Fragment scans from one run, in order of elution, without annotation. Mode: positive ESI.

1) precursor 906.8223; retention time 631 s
strong, above 15% of base peak: 226.951 / 362.929 / 494.566 / 495.563 / 498.908 / 702.863 / 770.841 | weak, below 15%: 146.059 / 158.960 / 172.111 / 195.092 / 226.988 / 227.951 / 249.223 / 258.188 / 279.300 / 295.192 / 302.053 / 309.119 / 322.870 / 360.029 / 432.912 / 488.146 / 491.321 / 495.652 / 522.591 / 566.885 / 634.865 / 650.335 / 657.767 / 738.651 / 774.035 / 861.702 / 903.552 / 903.633 / 904.574

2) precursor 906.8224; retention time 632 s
strong, above 15% of base peak: 226.952 / 362.922 / 494.563 / 495.579 / 770.848 | weak, below 15%: 158.966 / 226.911 / 232.974 / 265.965 / 266.985 / 283.975 / 292.048 / 294.937 / 300.961 / 311.260 / 312.955 / 363.941 / 411.368 / 418.926 / 430.914 / 431.915 / 443.305 / 498.905 / 518.359 / 548.478 / 634.871 / 635.875 / 658.440 / 702.881 / 703.865 / 704.856 / 770.976 / 836.987 / 903.547 / 904.547 / 904.728

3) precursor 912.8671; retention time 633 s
strong, above 15% of base peak: 494.566 / 495.570 | weak, below 15%: 226.954 / 496.570 / 657.343

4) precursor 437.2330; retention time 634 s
strong, above 15% of base peak: 437.237 | weak, below 15%: 67.982 / 139.113 / 269.201 / 302.739 / 315.159 / 318.312 / 321.866 / 365.134 / 371.173 / 379.240 / 434.276 / 435.212

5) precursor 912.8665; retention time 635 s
strong, above 15% of base peak: 494.565 / 495.569 | weak, below 15%: 496.568 / 657.348 / 658.349

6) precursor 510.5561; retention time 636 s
strong, above 15% of base peak: 441.297 / 442.299 / 507.329 / 508.580 / 510.560 | weak, below 15%: 200.100 / 226.952 / 232.082 / 240.260 / 242.846 / 254.284 / 259.292 / 261.302 / 282.313 / 284.291 / 306.891 / 307.826 / 349.171 / 375.201 / 427.196 / 443.298 / 447.338 / 453.785 / 463.159 / 472.111 / 473.111 / 479.269 / 487.820 / 492.561 / 507.528 / 507.564 / 507.802 / 508.171 / 508.335 / 508.479 / 508.698

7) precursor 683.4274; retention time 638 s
strong, above 15% of base peak: 683.433 | weak, below 15%: 142.065 / 150.130 / 156.984 / 158.960 / 175.952 / 226.947 / 227.953 / 256.955 / 266.960 / 267.064 / 269.078 / 295.942 / 311.289 / 320.862 / 362.927 / 368.405 / 379.911 / 430.913 / 431.072 / 431.283 / 447.220 / 449.196 / 481.857 / 483.356 / 495.282 / 503.249 / 544.993 / 550.345 / 616.109 / 622.235 / 662.513 / 671.921 / 680.408 / 681.367 / 681.491

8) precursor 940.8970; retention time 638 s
strong, above 15% of base peak: 226.949 / 430.911 / 522.595 / 523.600 | weak, below 15%: 129.993 / 134.998 / 158.837 / 158.968 / 174.107 / 200.948 / 218.162 / 265.960 / 303.006 / 310.370 / 336.924 / 362.926 / 373.230 / 381.162 / 392.168 / 459.275 / 498.897 / 499.926 / 520.580 / 521.578 / 524.613 / 525.606 / 566.894 / 579.903 / 592.833 / 620.751 / 622.011 / 634.879 / 664.979 / 770.848 / 802.809 / 852.642

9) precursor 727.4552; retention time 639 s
strong, above 15% of base peak: 727.458 | weak, below 15%: 142.939 / 158.962 / 204.075 / 226.953 / 265.962 / 287.144 / 301.127 / 305.175 / 307.169 / 307.889 / 311.184 / 311.249 / 337.023 / 362.926 / 368.952 / 418.932 / 430.923 / 494.576 / 548.842 / 556.417 / 579.294 / 580.330 / 592.809 / 600.885 / 613.222 / 636.791 / 657.288 / 662.385 / 681.977 / 685.438 / 686.454 / 686.694 / 723.497 / 725.403 / 725.454

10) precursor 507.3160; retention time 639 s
strong, above 15% of base peak: 175.117 / 197.233 / 254.282 / 257.310 / 258.278 / 260.891 / 270.313 / 270.860 / 282.317 / 286.315 / 306.895 / 315.159 / 371.159 / 391.193 / 438.235 / 441.298 / 442.300 / 443.305 / 493.557 / 504.379 / 504.503 / 505.323 / 505.537 / 505.791 | weak, below 15%: 158.966 / 213.109 / 244.113 / 265.969 / 301.172 / 437.242 / 461.038 / 486.279 / 487.193 / 492.540 / 504.333 / 505.229

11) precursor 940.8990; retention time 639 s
strong, above 15% of base peak: 226.952 / 522.597 / 523.597 | weak, below 15%: 142.940 / 156.989 / 242.924 / 243.942 / 257.929 / 265.971 / 270.994 / 294.936 / 309.039 / 336.954 / 342.298 / 362.932 / 374.150 / 430.908 / 457.266 / 473.116 / 494.554 / 510.577 / 515.017 / 521.369 / 522.442 / 522.724 / 524.603 / 525.371 / 616.554 / 634.876 / 671.761 / 774.557 / 800.814 / 804.844 / 838.831 / 894.713 / 937.576

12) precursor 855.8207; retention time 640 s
strong, above 15% of base peak: 438.504 / 441.298 / 442.301 | weak, below 15%: 226.947 / 439.508

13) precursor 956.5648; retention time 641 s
strong, above 15% of base peak: 158.964 / 226.950 / 362.931 / 441.295 / 494.557 / 536.622 / 702.879 / 757.277 / 954.660 / 956.571 | weak, below 15%: 184.885 / 187.171 / 193.996 / 213.952 / 217.043 / 309.270 / 382.176 / 388.858 / 397.223 / 418.003 / 430.910 / 435.039 / 443.314 / 447.897 / 466.557 / 494.596 / 522.611 / 538.585 / 604.808 / 630.237 / 799.822 / 819.922 / 856.329 / 907.706 / 952.593 / 953.117

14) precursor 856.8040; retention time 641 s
strong, above 15% of base peak: 438.501 / 439.504 / 441.296 / 442.299 | weak, below 15%: 226.952 / 315.155 / 439.282 / 440.504 / 442.371 / 443.307 / 471.232 / 494.566 / 495.569 / 527.294 / 651.861 / 853.175

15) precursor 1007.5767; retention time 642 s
strong, above 15% of base peak: 226.947 / 939.593 / 940.590 / 941.597 / 1007.584 | weak, below 15%: 145.965 / 265.961 / 270.994 / 294.942 / 324.148 / 362.927 / 378.903 / 405.123 / 432.937 / 441.299 / 451.806 / 493.255 / 495.568 / 498.938 / 566.887 / 588.252 / 624.847 / 660.843 / 661.498 / 702.852 / 732.799 / 738.575 / 827.880 / 872.828 / 896.521 / 912.683 / 924.833 / 940.852 / 942.597 / 943.742 / 1005.472

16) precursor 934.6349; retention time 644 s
strong, above 15% of base peak: 158.964 / 226.951 / 241.088 / 242.923 / 252.907 / 278.184 / 285.071 / 311.304 / 336.924 / 352.902 / 378.226 / 379.908 / 418.916 / 430.911 / 431.924 / 438.499 / 441.293 / 489.317 / 493.380 / 494.569 / 502.868 / 510.569 / 511.560 / 520.588 / 522.594 / 523.389 / 527.293 / 552.336 / 557.136 / 634.814 / 634.894 / 638.303 / 651.871 / 667.209 / 789.120 / 873.645

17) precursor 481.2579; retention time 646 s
strong, above 15% of base peak: 441.296 / 442.300 / 481.262 | weak, below 15%: 123.116 / 140.957 / 158.965 / 188.068 / 228.268 / 236.983 / 241.109 / 242.251 / 254.276 / 256.289 / 256.872 / 265.956 / 270.313 / 277.103 / 322.199 / 338.153 / 367.088 / 371.172 / 396.994 / 432.735 / 435.248 / 441.209 / 443.302 / 478.303 / 479.030 / 479.244 / 479.541

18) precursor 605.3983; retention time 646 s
strong, above 15% of base peak: 150.127 / 226.952 / 493.282 / 588.578 / 605.402 | weak, below 15%: 142.940 / 155.107 / 162.061 / 173.076 / 175.003 / 180.068 / 228.834 / 243.119 / 254.143 / 263.266 / 265.964 / 282.315 / 321.114 / 333.954 / 334.112 / 381.205 / 382.155 / 455.266 / 469.918 / 472.908 / 473.302 / 498.904 / 515.460 / 520.586 / 528.931 / 538.116 / 584.340 / 602.418 / 602.471 / 603.219 / 603.396

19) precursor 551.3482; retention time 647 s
strong, above 15% of base peak: 130.160 / 481.265 / 492.543 / 551.354 | weak, below 15%: 131.161 / 188.954 / 217.108 / 243.939 / 254.286 / 271.155 / 281.941 / 296.339 / 298.343 / 319.137 / 326.159 / 343.982 / 346.797 / 419.229 / 425.220 / 442.289 / 482.250 / 482.279 / 486.271 / 491.353 / 493.256 / 493.539 / 494.521 / 494.552 / 503.246 / 508.547 / 548.606 / 549.158 / 549.304

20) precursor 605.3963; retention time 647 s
strong, above 15% of base peak: 129.985 / 151.066 / 151.105 / 153.078 / 158.964 / 163.076 / 173.081 / 179.075 / 185.108 / 225.083 / 226.957 / 243.194 / 281.098 / 304.966 / 315.139 / 336.924 / 350.856 / 362.925 / 381.155 / 382.153 / 399.965 / 402.952 / 404.916 / 450.226 / 472.782 / 472.906 / 493.282 / 538.827 / 545.377 / 557.493 / 588.610 / 590.742 / 602.383 / 603.316 / 603.362 / 603.417

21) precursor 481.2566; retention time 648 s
strong, above 15% of base peak: 441.294 / 481.263 | weak, below 15%: 121.066 / 158.966 / 196.999 / 226.950 / 228.274 / 254.146 / 254.308 / 256.267 / 256.299 / 267.152 / 296.339 / 311.184 / 344.241 / 389.683 / 396.458 / 413.293 / 417.137 / 442.298 / 443.306 / 444.300 / 464.523 / 467.349 / 479.200 / 479.305 / 479.366

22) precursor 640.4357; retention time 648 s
strong, above 15% of base peak: 226.946 / 640.435 | weak, below 15%: 135.001 / 200.949 / 231.197 / 283.263 / 284.271 / 299.169 / 301.967 / 306.888 / 311.295 / 329.167 / 362.915 / 398.895 / 421.216 / 441.294 / 442.862 / 445.862 / 478.586 / 512.820 / 517.830 / 520.599 / 555.920 / 563.548 / 566.893 / 569.318 / 604.535 / 623.392 / 633.380 / 637.333 / 637.851 / 637.970 / 638.366 / 638.619 / 638.675

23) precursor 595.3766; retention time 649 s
strong, above 15% of base peak: 525.291 / 595.380 | weak, below 15%: 103.057 / 120.988 / 137.121 / 173.075 / 185.122 / 185.981 / 200.954 / 226.952 / 231.937 / 243.107 / 252.967 / 259.123 / 320.864 / 348.991 / 362.930 / 365.227 / 388.855 / 428.861 / 460.842 / 460.957 / 464.511 / 473.315 / 492.545 / 529.316 / 547.267 / 554.954 / 562.868 / 576.574 / 577.577 / 592.398 / 592.613 / 592.882 / 592.970 / 593.669

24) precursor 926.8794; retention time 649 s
strong, above 15% of base peak: 494.565 / 495.570 / 510.564 | weak, below 15%: 158.963 / 207.100 / 226.952 / 227.952 / 268.850 / 294.943 / 302.161 / 313.175 / 323.107 / 325.268 / 362.925 / 397.899 / 430.916 / 455.300 / 459.779 / 466.086 / 486.385 / 496.566 / 497.607 / 503.261 / 506.541 / 508.581 / 511.566 / 512.566 / 516.804 / 528.890 / 547.823 / 563.392 / 653.035 / 728.821 / 855.843 / 908.710 / 923.593

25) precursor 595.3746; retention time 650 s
strong, above 15% of base peak: 525.288 / 595.378 | weak, below 15%: 120.048 / 158.964 / 185.883 / 192.149 / 226.958 / 227.953 / 253.271 / 253.864 / 266.287 / 291.223 / 306.888 / 325.063 / 326.953 / 335.352 / 338.195 / 339.344 / 388.855 / 392.880 / 405.838 / 453.416 / 455.304 / 461.055 / 467.337 / 509.271 / 512.248 / 519.226 / 526.291 / 576.673 / 578.567 / 579.371 / 592.390 / 592.431 / 593.267 / 593.339

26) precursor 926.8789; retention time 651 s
strong, above 15% of base peak: 226.953 / 494.565 / 495.570 / 510.559 | weak, below 15%: 158.961 / 177.132 / 225.077 / 228.951 / 243.937 / 276.139 / 276.970 / 294.974 / 311.929 / 320.858 / 321.074 / 379.916 / 385.253 / 393.294 / 441.305 / 473.828 / 496.564 / 498.566 / 498.886 / 505.547 / 508.583 / 511.558 / 512.571 / 522.601 / 562.981 / 601.422 / 634.870 / 663.462 / 673.878 / 802.878 / 923.627 / 924.278

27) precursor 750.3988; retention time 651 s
strong, above 15% of base peak: 226.950 / 693.344 / 709.377 / 710.382 / 711.380 / 712.376 / 746.846 / 747.566 / 747.845 | weak, below 15%: 135.006 / 160.971 / 172.114 / 184.878 / 197.119 / 242.926 / 247.199 / 273.066 / 300.969 / 307.261 / 317.206 / 375.155 / 401.274 / 424.335 / 437.272 / 442.309 / 524.316 / 588.408 / 635.449 / 636.465 / 694.348 / 695.346 / 701.549 / 708.641 / 746.631 / 748.591 / 748.851

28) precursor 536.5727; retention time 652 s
strong, above 15% of base peak: 534.564 / 536.577 | weak, below 15%: 107.965 / 120.985 / 122.102 / 219.204 / 226.957 / 230.983 / 242.279 / 255.283 / 265.966 / 266.281 / 268.973 / 270.278 / 274.798 / 284.294 / 284.339 / 298.316 / 313.192 / 336.928 / 337.082 / 346.134 / 398.430 / 399.154 / 401.938 / 404.917 / 413.248 / 419.014 / 456.306 / 488.855 / 497.380 / 528.780 / 533.357 / 533.409 / 534.334 / 534.368

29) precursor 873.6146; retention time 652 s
strong, above 15% of base peak: 226.952 / 430.914 / 438.502 / 440.515 / 441.299 / 442.299 / 455.313 / 456.318 / 457.362 / 494.563 / 566.905 | weak, below 15%: 147.112 / 171.006 / 265.965 / 294.950 / 311.076 / 315.154 / 316.159 / 334.984 / 363.934 / 439.508 / 443.307 / 451.143 / 464.862 / 478.229 / 495.573 / 496.564 / 498.721 / 498.896 / 571.312 / 620.395 / 695.909 / 699.816 / 719.837 / 809.234 / 813.526

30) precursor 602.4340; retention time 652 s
strong, above 15% of base peak: 105.067 / 106.944 / 158.964 / 161.056 / 163.076 / 171.063 / 179.070 / 207.067 / 225.075 / 226.077 / 226.947 / 243.085 / 261.113 / 265.971 / 281.151 / 296.213 / 299.144 / 321.140 / 326.335 / 347.227 / 362.924 / 377.149 / 411.274 / 430.917 / 433.256 / 434.256 / 454.349 / 488.293 / 489.312 / 490.322 / 523.399 / 545.384 / 546.392 / 599.333 / 599.385 / 602.433

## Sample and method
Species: Cyanobacteria
MS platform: maXis
Study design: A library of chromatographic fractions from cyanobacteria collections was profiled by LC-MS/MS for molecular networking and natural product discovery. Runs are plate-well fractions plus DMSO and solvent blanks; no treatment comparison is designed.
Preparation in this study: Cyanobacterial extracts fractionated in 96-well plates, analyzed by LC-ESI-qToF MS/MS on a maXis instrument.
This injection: method: LC-ESI-qToF MS/MS, maXis
Study: Cyanobacteria
